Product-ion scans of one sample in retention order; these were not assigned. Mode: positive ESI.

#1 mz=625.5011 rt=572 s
81.031 12
183.101 12
211.090 12
295.190 15
315.154 31
317.171 219
318.178 28
327.228 10
345.198 14
345.238 19
622.477 28
622.528 10
623.468 42
625.501 999

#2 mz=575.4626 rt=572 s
227.200 14
247.127 18
261.145 26
263.160 18
289.176 90
290.180 18
291.193 31
317.216 14
319.223 169
320.227 45
377.277 18
572.440 27
573.443 199
575.464 999

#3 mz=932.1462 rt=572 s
587.418 10
645.405 11
647.409 14
792.597 28
793.596 12
901.603 10
902.088 10
927.655 31
928.638 32
929.173 38
929.667 123
930.169 34
930.555 14
932.146 999

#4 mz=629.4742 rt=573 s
305.867 13
315.152 33
317.172 555
318.176 88
319.178 11
345.202 23
345.237 12
347.221 21
559.497 11
625.499 76
626.505 460
627.459 175
627.506 159
629.474 999

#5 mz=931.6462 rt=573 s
563.376 8
621.424 10
645.395 15
647.399 14
792.600 60
793.525 8
793.601 36
794.605 11
796.538 9
927.647 45
928.648 29
929.169 41
929.667 115
931.644 999

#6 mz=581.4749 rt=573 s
135.116 11
247.238 11
265.251 37
271.127 14
283.263 63
297.218 13
299.163 171
329.206 11
385.303 21
565.511 12
577.453 20
578.465 174
579.468 80
581.474 999

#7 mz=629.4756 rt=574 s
315.153 19
317.172 975
318.178 159
319.156 19
319.181 17
343.190 17
375.251 15
558.507 12
625.494 72
626.504 389
627.361 17
627.460 95
627.504 105
629.474 999

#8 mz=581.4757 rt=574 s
95.084 27
135.116 17
265.264 28
281.252 18
283.262 47
284.268 36
299.162 117
299.261 18
321.237 17
577.477 24
578.409 21
578.486 324
579.486 115
581.476 999

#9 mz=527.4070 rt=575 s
164.108 31
215.105 163
216.097 25
243.132 48
264.266 45
491.526 30
503.505 27
506.488 76
507.498 68
524.419 31
524.459 26
525.344 25
525.450 30
527.408 999

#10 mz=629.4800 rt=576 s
315.157 48
317.171 999
318.176 216
319.183 37
335.187 13
345.203 37
347.222 14
349.197 13
625.506 126
626.373 15
626.505 738
627.463 173
627.508 253
629.475 943

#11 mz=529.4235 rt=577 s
161.099 19
201.088 75
202.097 27
215.103 57
217.120 331
218.128 39
226.947 19
245.150 15
458.373 15
510.424 14
525.473 16
527.320 15
527.408 729
529.424 999

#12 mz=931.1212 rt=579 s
645.390 25
647.411 22
792.597 294
793.602 145
794.598 36
907.616 58
908.116 104
908.624 58
909.117 34
927.655 152
928.135 44
928.643 157
929.150 56
931.122 999

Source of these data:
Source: Homo sapiens
Mass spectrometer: maXis
Preparation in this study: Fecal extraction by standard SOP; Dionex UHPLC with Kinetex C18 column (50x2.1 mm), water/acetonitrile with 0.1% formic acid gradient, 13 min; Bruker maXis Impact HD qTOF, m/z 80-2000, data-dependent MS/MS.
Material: feces
Title: Danone fermentation study
